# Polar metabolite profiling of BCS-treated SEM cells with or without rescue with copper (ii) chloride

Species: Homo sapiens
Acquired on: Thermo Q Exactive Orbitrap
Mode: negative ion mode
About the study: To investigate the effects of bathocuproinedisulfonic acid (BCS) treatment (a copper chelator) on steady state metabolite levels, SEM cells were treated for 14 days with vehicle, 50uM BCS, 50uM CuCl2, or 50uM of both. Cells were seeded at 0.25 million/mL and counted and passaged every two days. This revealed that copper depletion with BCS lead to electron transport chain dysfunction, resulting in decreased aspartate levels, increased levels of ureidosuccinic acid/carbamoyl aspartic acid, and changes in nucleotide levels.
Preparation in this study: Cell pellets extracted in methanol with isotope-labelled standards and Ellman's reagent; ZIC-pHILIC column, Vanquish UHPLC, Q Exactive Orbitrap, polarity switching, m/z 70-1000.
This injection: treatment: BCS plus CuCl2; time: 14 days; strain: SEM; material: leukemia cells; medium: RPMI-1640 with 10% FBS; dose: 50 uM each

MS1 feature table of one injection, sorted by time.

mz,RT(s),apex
137.024,580,3.0e5
842.305,580,1.8e5
139.040,580,1.7e5
116.035,580,1.5e5
142.051,580,1.2e5
275.041,582,1.4e6
181.014,582,8.5e5
162.041,582,5.3e5
695.249,582,3.8e5
351.094,582,3.2e5
131.035,582,3.0e5
203.056,582,2.7e5
534.160,582,1.8e5
169.087,582,1.7e5
100.040,582,1.3e5
176.035,582,1.3e5
578.032,582,1.2e5
152.012,583,1.1e6
242.080,583,3.4e5
98.025,583,2.1e5
878.316,583,1.8e5
449.108,583,1.6e5
134.046,583,1.5e5
74.991,583,1.3e5
127.076,583,1.2e5
135.945,583,1.2e5
99.045,583,1.1e5
78.959,584,1.7e6
168.043,584,1.6e6
122.985,584,1.5e6
280.036,584,1.4e6
548.190,584,6.6e5
218.067,584,4.9e5
95.962,584,4.8e5
427.126,584,4.3e5
228.064,584,3.6e5
283.067,584,3.4e5
218.035,584,3.3e5
365.125,584,3.2e5
159.030,584,2.9e5
178.036,584,2.2e5
156.030,584,2.0e5
278.047,584,1.6e5
154.028,584,1.6e5
201.113,584,1.4e5
112.040,584,1.3e5
200.057,584,1.3e5
84.009,584,1.2e5
136.040,584,1.1e5
130.051,586,1.5e6
114.020,586,3.1e5
88.040,586,3.1e5
131.083,586,2.6e5
226.049,586,2.2e5
174.947,586,2.1e5
731.260,586,2.0e5
160.062,586,1.6e5
175.038,586,1.4e5
343.092,587,1.7e5
155.035,587,1.4e5
232.925,587,1.0e5
201.041,589,5.4e5
243.051,589,1.5e5
259.057,589,1.4e5
141.092,589,1.1e5
170.009,589,1.1e5
109.029,589,1.0e5
300.049,590,4.6e5
391.089,590,4.1e5
869.194,590,2.2e5
100.986,590,1.8e5
361.022,590,1.3e5
136.037,590,1.2e5
103.040,590,1.2e5
360.039,592,1.2e5
203.020,592,2.6e5
337.041,592,2.1e5
469.084,593,1.3e5
686.126,593,1.7e6
134.047,593,4.6e5
374.087,593,3.1e5
689.129,593,2.2e5
563.987,593,2.1e5
209.009,593,1.6e5
166.015,593,1.5e5
187.098,593,1.3e5
371.047,595,3.1e5
502.979,595,2.9e5
333.027,595,1.3e5
198.990,595,1.4e6
99.009,595,1.1e6
197.979,595,3.1e5
474.084,595,2.6e5
412.064,595,2.4e5
186.953,595,2.4e5
202.036,595,1.7e5
153.990,595,1.7e5
364.069,595,1.4e5
92.022,595,1.3e5
232.946,595,1.2e5
